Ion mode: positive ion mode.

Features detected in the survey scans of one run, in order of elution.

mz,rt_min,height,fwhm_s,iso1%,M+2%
569.189,4.66,1.7e1,4,-,-
207.063,4.68,1.2e1,4,-,-
102.094,4.69,2.7e1,23,-,-
502.054,4.69,1.3e1,5,-,-
916.235,4.69,6.5e1,4,-,-
381.105,4.69,6.3e1,3,-,-
332.199,4.69,3.5e1,3,-,-
501.058,4.70,6.2e1,3,-,-
931.214,4.70,5.8e1,3,-,-
500.047,4.70,3.9e1,5,-,-
547.060,4.70,3.9e1,4,-,-
412.116,4.70,2.7e1,4,-,-
1411.287,4.70,2.1e1,3,-,-
452.133,4.70,1.1e1,4,-,-
1409.290,4.71,4.0e1,3,-,-
1425.280,4.71,2.9e1,2,-,-
352.094,4.71,1.2e1,3,-,-
462.113,4.72,1.9e1,4,-,-
736.389,4.74,1.5e1,6,-,-
143.962,4.74,1.1e1,4,-,-
111.021,4.75,3.9e1,11,-,-
201.011,4.75,2.7e1,5,-,-
699.067,4.76,3.2e1,4,-,-
344.262,4.76,2.2e1,5,-,-
641.166,4.76,2.0e1,3,45,-
185.986,4.76,1.7e1,4,-,-
698.742,4.77,3.8e1,4,-,-
111.983,4.77,2.1e1,8,-,-
110.017,4.77,1.6e1,3,-,-
112.018,4.79,1.7e1,5,-,-
607.173,4.79,1.3e1,5,-,-
159.970,4.79,1.0e1,4,-,-
111.020,4.80,3.3e1,10,-,-
130.970,4.80,3.0e1,8,-,-
307.106,4.80,1.1e1,5,-,-
158.004,4.80,1.0e1,3,-,-
207.070,4.81,6.5e1,4,-,-
155.006,4.82,3.5e1,4,-,-
758.351,4.82,2.5e1,4,-,-
499.135,4.84,4.1e1,5,-,-
1008.186,4.85,1.9e1,3,-,-
833.210,4.85,1.1e1,5,-,-
357.101,4.85,2.8e1,5,-,-
334.095,4.86,3.6e1,4,-,-
860.115,4.86,2.5e1,4,-,-
1757.477,4.87,4.1e1,4,-,-
794.147,4.87,2.1e1,3,74,-
1266.341,4.88,6.6e1,3,-,-
1300.251,4.88,3.2e1,4,-,-
777.133,4.88,1.4e1,4,-,-
1541.418,4.89,5.1e1,5,56,-
914.126,4.89,1.7e1,4,-,-
785.182,4.90,1.9e1,5,-,-
946.302,4.90,4.8e1,3,-,-
793.190,4.90,3.0e1,5,-,-
546.055,4.90,2.8e1,5,-,-
201.014,4.90,1.9e1,10,-,-
186.966,4.92,2.3e1,4,-,-
177.059,4.93,5.6e1,5,-,-
596.170,4.93,2.9e1,5,-,-
748.135,4.94,5.1e1,5,-,-
447.131,4.94,3.7e1,10,-,-
625.191,4.94,2.4e1,7,-,-
572.091,4.94,2.2e1,3,-,-
695.227,4.96,1.7e1,3,-,-
111.987,4.96,1.5e1,8,-,-
393.210,4.96,1.2e1,5,-,-
339.108,4.96,2.2e1,5,-,-
207.073,4.96,1.5e1,4,-,-
567.171,4.97,5.8e1,5,-,-
130.968,4.98,4.4e1,7,-,-
325.116,4.98,1.5e1,4,-,-
976.323,4.99,2.6e1,3,-,-
112.020,4.99,2.2e1,13,-,-
333.093,5.00,1.2e1,4,-,-
111.022,5.01,4.3e1,10,-,-
488.317,5.01,1.1e1,3,-,-
102.094,5.01,2.7e1,15,-,-
596.170,5.03,3.4e1,3,-,-
142.966,5.03,1.2e1,7,-,-
540.240,5.04,3.4e1,4,-,-
433.147,5.04,1.5e1,2,-,-
169.979,5.04,1.3e1,4,-,-
177.060,5.05,6.6e1,4,-,-
237.119,5.05,4.1e1,3,-,-
449.158,5.05,2.8e1,6,-,-
730.212,5.05,1.2e1,4,-,-
155.006,5.06,3.9e1,9,-,-
559.155,5.07,2.5e1,5,-,-
131.088,5.07,1.7e1,3,-,-
114.971,5.07,1.0e1,5,-,-
110.022,5.07,1.5e1,9,-,-
112.017,5.08,2.3e1,10,-,-
677.309,5.08,1.9e1,3,-,-
689.204,5.09,5.3e1,4,61,-
590.138,5.09,2.3e1,3,-,-
756.208,5.09,1.8e1,6,-,-
433.136,5.09,1.2e1,3,-,-
909.236,5.09,1.1e1,4,-,-
271.093,5.10,5.4e1,3,-,-
407.196,5.11,4.5e1,2,-,-
902.303,5.11,2.9e1,3,-,-
785.229,5.11,2.0e1,4,-,-
289.095,5.12,4.9e1,4,-,-
551.189,5.12,5.9e1,3,-,-
201.010,5.15,2.7e1,10,-,-
169.977,5.16,1.4e1,7,-,-
588.328,5.17,3.7e1,4,-,-
719.223,5.17,2.8e1,4,-,-
775.208,5.17,2.3e1,5,-,-
771.731,5.18,1.4e1,6,-,-
139.962,5.18,1.0e1,4,-,-
937.263,5.19,6.3e1,5,-,-
323.134,5.19,5.7e1,3,-,-
507.210,5.19,4.3e1,4,-,-
175.083,5.19,2.8e1,3,-,-
525.224,5.19,1.7e1,3,-,-
100.511,5.19,1.3e1,21,-,-
433.129,5.20,5.6e1,3,-,-
578.139,5.20,3.5e1,3,-,-
341.142,5.21,6.4e1,5,-,-
130.971,5.21,4.0e1,14,-,-
357.138,5.21,3.9e1,2,-,-
566.142,5.21,2.7e1,4,-,-
127.047,5.21,1.8e1,5,-,-
509.140,5.23,6.0e1,5,-,-
659.294,5.23,4.4e1,3,-,-
401.167,5.24,3.2e1,5,-,-
155.001,5.25,3.6e1,4,-,-
642.151,5.26,3.8e1,3,-,-
332.088,5.27,2.7e1,4,-,-
595.159,5.27,1.4e1,5,-,-
509.124,5.28,2.2e1,4,-,-
773.230,5.28,1.8e1,4,-,-
588.085,5.29,6.5e1,4,-,-
102.094,5.29,2.5e1,15,-,-
633.088,5.29,1.5e1,4,-,-
775.185,5.29,1.1e1,3,-,-
527.159,5.30,5.1e1,3,-,-
592.054,5.30,4.4e1,4,-,-
182.988,5.31,3.2e1,8,-,-
111.990,5.31,2.1e1,4,-,-
102.098,5.32,2.0e1,5,-,-
517.175,5.32,2.0e1,5,-,-
736.206,5.32,1.5e1,3,-,-
802.207,5.32,1.0e1,4,-,-
143.965,5.33,1.0e1,5,-,-
113.966,5.34,5.5e1,3,-,-
713.211,5.34,3.3e1,3,-,-
948.807,5.34,1.5e1,3,-,-
667.151,5.34,6.4e1,2,-,-
177.056,5.34,2.7e1,8,-,-
402.256,5.34,2.3e1,2,-,-
192.152,5.34,2.3e1,3,-,-
111.985,5.34,1.7e1,16,-,-
209.158,5.35,3.4e1,3,-,-
137.100,5.35,2.5e1,5,-,-
207.068,5.35,1.5e1,4,-,-
201.010,5.36,2.5e1,3,-,-
112.019,5.36,1.8e1,17,-,-
835.263,5.39,2.1e1,3,-,-
169.982,5.39,1.5e1,8,-,-
186.957,5.40,2.5e1,5,-,-
110.021,5.40,1.8e1,12,-,-
730.222,5.40,1.4e1,3,-,-
473.195,5.40,1.4e1,3,-,-
845.210,5.40,4.6e1,8,-,-
836.242,5.40,1.2e1,4,-,-
163.069,5.40,1.2e1,4,-,-
155.003,5.41,3.9e1,6,-,-
128.957,5.42,5.1e1,39,-,-
115.970,5.42,1.7e1,8,-,-
111.021,5.43,5.7e1,46,-,-
130.972,5.43,4.5e1,24,-,-
186.960,5.43,3.4e1,6,-,-
449.125,5.43,1.6e1,6,-,-
303.093,5.44,1.7e1,3,-,-
433.126,5.44,1.1e1,4,-,-
241.892,5.45,1.3e1,7,-,-
554.071,5.46,1.7e1,3,-,-
660.197,5.47,2.0e1,2,-,-
201.014,5.48,2.6e1,5,-,-
331.083,5.50,5.9e1,3,-,-
805.265,5.50,1.8e1,4,-,-
479.129,5.51,2.7e1,6,-,-
855.380,5.51,2.2e1,4,-,-
519.045,5.51,1.9e1,3,-,-
1131.785,5.52,6.2e1,3,-,-
1499.911,5.52,5.5e1,4,187,-
1134.797,5.52,4.7e1,3,-,-
792.153,5.52,4.6e1,2,-,-
1869.000,5.52,4.3e1,2,-,-
662.156,5.52,3.5e1,4,-,-
738.232,5.52,3.4e1,4,-,-
685.180,5.52,3.1e1,5,-,-
741.206,5.52,2.9e1,4,-,-
388.092,5.52,2.6e1,4,-,-
513.141,5.52,1.9e1,6,-,-
840.333,5.52,1.0e1,3,-,-
177.058,5.53,6.5e1,7,-,-
767.206,5.53,4.9e1,4,-,-
518.160,5.53,4.4e1,3,-,-
835.206,5.53,4.3e1,4,-,-
661.662,5.53,2.0e1,2,-,-
724.615,5.53,1.5e1,4,-,-
763.688,5.54,5.3e1,4,-,-
1495.434,5.54,4.9e1,4,-,-
829.177,5.54,2.7e1,6,-,-
451.226,5.54,2.3e1,4,-,-
1131.283,5.54,1.9e1,3,-,-
683.202,5.55,3.2e1,4,-,-
801.230,5.56,3.5e1,6,-,-
237.192,5.56,2.3e1,3,-,-
715.198,5.56,2.3e1,5,-,-
110.023,5.56,1.8e1,5,-,-
433.215,5.56,1.3e1,3,-,-
595.152,5.57,1.0e1,5,-,-
625.155,5.58,1.6e1,3,-,-
128.954,5.59,3.9e1,5,-,-
155.004,5.61,3.6e1,8,-,-
102.092,5.62,2.9e1,20,-,-
111.984,5.62,2.3e1,6,-,-
139.966,5.62,1.5e1,8,-,-
493.149,5.63,3.2e1,4,-,-
201.010,5.63,3.0e1,9,-,-
491.136,5.64,1.0e1,5,-,-
772.246,5.65,2.1e1,3,-,-
115.969,5.65,1.4e1,9,-,-
766.290,5.66,4.3e1,3,-,-
203.111,5.66,1.9e1,3,-,-
182.987,5.67,3.7e1,13,-,-
552.157,5.67,2.2e1,3,-,-
519.113,5.67,6.5e1,3,-,-
433.140,5.68,3.9e1,3,-,-
947.245,5.68,2.9e1,5,49,-
587.287,5.69,2.6e1,4,-,-
111.986,5.69,1.8e1,2,-,-
623.166,5.70,2.8e1,5,-,-
627.124,5.70,1.6e1,6,-,-
591.231,5.71,6.0e1,3,-,-
516.263,5.71,4.7e1,5,-,-
1212.220,5.71,2.5e1,4,-,-
127.043,5.71,2.0e1,6,-,-
582.778,5.71,1.5e1,4,-,-
1211.167,5.72,5.4e1,4,-,-
676.088,5.72,2.9e1,4,-,-
612.127,5.72,2.7e1,5,-,-
1269.328,5.72,1.6e1,3,-,-
331.087,5.73,5.4e1,7,-,-
633.065,5.73,4.5e1,5,-,-
583.129,5.73,2.5e1,5,-,-
953.292,5.73,1.4e1,4,-,-
773.249,5.73,1.3e1,4,-,-
678.055,5.73,2.2e1,4,-,-
954.276,5.73,1.2e1,4,-,-
143.965,5.73,1.1e1,9,-,-
130.968,5.74,3.6e1,4,-,-
1179.266,5.74,2.2e1,3,-,-
285.175,5.74,1.1e1,5,-,-
644.078,5.75,2.9e1,4,-,-
458.729,5.76,1.6e1,3,-,-
772.213,5.76,1.2e1,7,-,-
643.063,5.78,3.7e1,4,-,-
1050.749,5.80,2.1e1,4,-,-
110.020,5.80,1.7e1,18,-,-
111.986,5.81,2.1e1,10,-,-
657.203,5.81,1.6e1,5,-,-
659.176,5.82,2.0e1,3,-,-
719.207,5.82,1.3e1,5,-,-
741.217,5.82,1.2e1,4,-,-
115.965,5.83,1.8e1,5,-,-
186.962,5.84,3.2e1,3,-,-
761.232,5.85,6.3e1,4,-,-
1314.587,5.85,1.5e1,4,-,-
557.178,5.86,3.6e1,4,-,-
182.980,5.86,2.4e1,4,-,-
493.146,5.86,2.1e1,4,-,-
873.878,5.86,1.3e1,5,-,-
779.215,5.87,2.5e1,3,-,-
177.055,5.87,1.9e1,7,-,-
828.123,5.88,3.4e1,5,-,-
921.283,5.88,2.6e1,3,-,-
233.990,5.89,4.2e1,4,-,-
121.031,5.89,3.7e1,5,-,-
757.204,5.89,3.4e1,6,59,-
509.166,5.89,2.8e1,4,-,-
537.246,5.89,2.2e1,4,-,-
461.222,5.90,2.9e1,3,-,-
1123.032,5.90,2.6e1,5,-,-
689.214,5.91,2.6e1,9,-,-
527.165,5.91,1.4e1,4,-,-
358.141,5.92,2.9e1,3,-,-
331.100,5.93,1.7e1,4,-,-
311.128,5.93,1.2e1,3,-,-
155.004,5.95,4.0e1,14,-,-
177.062,5.95,1.6e1,6,-,-
100.509,5.95,1.2e1,9,-,-
697.181,5.96,4.9e1,5,-,-
186.962,5.96,3.2e1,5,-,-
456.249,5.98,4.8e1,4,-,-
185.989,5.98,1.7e1,4,-,-
470.272,5.99,1.4e1,3,-,-
808.190,5.99,1.1e1,6,-,-
719.336,5.99,1.0e1,4,-,-
111.984,6.00,2.0e1,4,-,-
115.966,6.00,1.6e1,3,-,-
102.094,6.01,2.9e1,11,-,-
331.084,6.01,1.6e1,7,-,-
580.139,6.02,2.4e1,6,-,-
451.160,6.02,1.0e1,5,-,-
469.117,6.03,6.2e1,3,-,-
830.126,6.03,2.1e1,5,-,-
828.122,6.05,5.2e1,4,-,-
699.192,6.05,4.0e1,4,-,-
831.134,6.05,1.8e1,3,-,-
578.132,6.05,2.8e1,3,-,-
1549.404,6.05,1.8e1,4,-,-
674.088,6.05,1.0e1,4,-,-
177.056,6.07,4.5e1,4,-,-
115.970,6.07,2.1e1,13,-,-
110.022,6.08,1.9e1,21,-,-
154.999,6.09,3.8e1,6,-,-
102.092,6.09,2.3e1,4,-,-
823.316,6.11,1.4e1,5,-,-
507.153,6.11,1.2e1,4,-,-
630.144,6.11,3.7e1,5,-,-
819.251,6.11,1.1e1,5,-,-
345.106,6.12,1.2e1,5,-,-
130.969,6.13,4.7e1,21,-,-
169.982,6.13,1.9e1,6,-,-
325.110,6.14,3.2e1,5,-,-
171.993,6.14,1.3e1,5,-,-
100.509,6.15,1.2e1,9,-,-
102.095,6.16,3.0e1,4,-,-
241.888,6.16,1.2e1,4,-,-
186.966,6.16,3.5e1,10,-,-
112.963,6.17,1.1e1,3,-,-
156.971,6.21,1.2e1,5,-,-
824.337,6.22,2.3e1,5,-,-
143.959,6.22,1.0e1,4,-,-
186.960,6.22,3.3e1,5,-,-
442.266,6.22,2.4e1,2,-,-
201.012,6.23,3.2e1,16,-,-
803.213,6.25,6.2e1,5,-,-
110.020,6.25,2.3e1,8,-,-
171.997,6.26,1.2e1,8,-,-
102.096,6.27,1.8e1,8,-,-
773.184,6.27,4.2e1,5,-,-
921.238,6.28,1.1e1,4,-,-
331.080,6.29,1.3e1,6,-,-
159.976,6.29,1.0e1,3,-,-
111.984,6.30,2.1e1,6,-,-
142.968,6.30,1.7e1,7,-,-
110.023,6.31,2.2e1,5,-,-
155.004,6.32,3.7e1,9,-,-
115.968,6.32,1.7e1,8,-,-
775.239,6.33,1.4e1,3,-,-
130.968,6.36,4.4e1,5,-,-
807.331,6.37,2.0e1,4,-,-
169.981,6.38,1.8e1,13,-,-
478.146,6.38,1.5e1,4,-,-
127.041,6.38,1.0e1,8,-,-
114.978,6.38,1.3e1,4,-,-
100.511,6.40,1.4e1,12,-,-
953.276,6.40,1.0e1,8,-,-
111.522,6.42,1.0e1,8,-,-
803.251,6.43,3.0e1,4,-,-
186.963,6.44,3.6e1,5,-,-
112.016,6.44,3.3e1,9,-,-
166.094,6.45,1.6e1,4,-,-
115.963,6.45,1.4e1,4,-,-
159.974,6.45,1.3e1,4,-,-
201.009,6.46,3.3e1,5,-,-
405.120,6.47,2.5e1,4,-,-
557.159,6.48,2.2e1,6,-,-
154.999,6.49,4.8e1,20,-,-
823.324,6.50,5.9e1,6,64,-
112.019,6.50,2.9e1,25,-,-
142.965,6.52,1.0e1,5,-,-
186.964,6.53,3.1e1,4,-,-
102.093,6.53,2.3e1,2,-,-
111.982,6.53,2.3e1,13,-,-
558.315,6.54,1.8e1,4,-,-
893.803,6.55,1.5e1,7,-,-
595.194,6.55,1.3e1,4,-,-
594.203,6.55,1.1e1,4,-,-
184.989,6.56,1.0e1,6,-,-
115.969,6.57,1.9e1,4,-,-
111.520,6.58,1.2e1,4,-,-
102.092,6.60,2.7e1,12,-,-
652.199,6.60,2.0e1,3,-,-
189.096,6.60,1.4e1,4,-,-
616.327,6.60,2.0e1,3,-,-
169.973,6.60,1.1e1,4,-,-
331.093,6.62,1.5e1,4,-,-
130.971,6.63,5.0e1,23,-,-
201.013,6.63,3.8e1,12,-,-
182.982,6.63,3.3e1,4,-,-
169.981,6.64,1.8e1,5,-,-
159.968,6.64,1.2e1,8,-,-
